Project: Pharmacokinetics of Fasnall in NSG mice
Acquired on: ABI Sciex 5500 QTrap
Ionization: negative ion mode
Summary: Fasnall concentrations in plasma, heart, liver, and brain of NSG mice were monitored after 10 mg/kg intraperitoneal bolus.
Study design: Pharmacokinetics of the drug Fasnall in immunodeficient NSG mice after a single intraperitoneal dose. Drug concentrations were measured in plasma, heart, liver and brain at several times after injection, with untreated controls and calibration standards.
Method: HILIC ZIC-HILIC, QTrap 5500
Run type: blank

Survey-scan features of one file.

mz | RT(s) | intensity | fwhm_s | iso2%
255.230 | 81 | 3.8e4 | 24 | -
227.202 | 83 | 6.9e3 | 29 | -
253.217 | 84 | 1.7e4 | 16 | -
143.108 | 88 | 1.9e5 | 13 | -
269.249 | 94 | 4.2e3 | 29 | -
44.998 | 170 | 2.8e6 | 123 | -
73.030 | 172 | 2.0e5 | 22 | -
88.052 | 172 | 3.3e4 | 34 | -
87.009 | 174 | 9.7e4 | 10 | -
71.014 | 174 | 1.4e3 | 8 | -
71.014 | 188 | 4.7e2 | 8 | -
59.014 | 192 | 9.5e5 | 75 | -
147.045 | 210 | 2.2e3 | 8 | -
71.014 | 227 | 3.0e2 | 12 | -
71.014 | 249 | 3.0e2 | 14 | -
78.960 | 284 | 1.8e2 | 11 | -
78.960 | 289 | 1.8e2 | 11 | -
120.012 | 303 | 4.3e4 | 5 | -
78.960 | 328 | 1.6e2 | 7 | -
102.056 | 355 | 8.9e3 | 22 | -
128.035 | 358 | 1.8e3 | 17 | -
78.960 | 362 | 1.8e2 | 29 | -
120.012 | 367 | 4.7e4 | 12 | -
102.056 | 386 | 8.6e3 | 25 | -
128.035 | 392 | 1.8e3 | 10 | -
115.004 | 399 | 2.9e4 | 21 | -
78.960 | 401 | 1.8e2 | 14 | -
120.012 | 406 | 1.7e4 | 5 | -
71.014 | 406 | 1.4e4 | 79 | -
120.012 | 408 | 2.9e4 | 10 | -
71.014 | 413 | 1.9e4 | 37 | -
120.012 | 415 | 8.8e4 | 7 | -
88.040 | 419 | 1.6e3 | 14 | -
74.007 | 420 | 4.0e2 | 13 | -
120.012 | 429 | 1.3e4 | 6 | -
120.012 | 431 | 3.2e4 | 11 | -
120.012 | 460 | 3.1e4 | 17 | -
99.009 | 491 | 2.8e4 | 179 | -
87.009 | 507 | 3.6e3 | 362 | -
71.014 | 510 | 1.3e4 | 20 | -
71.014 | 517 | 1.3e4 | 20 | -
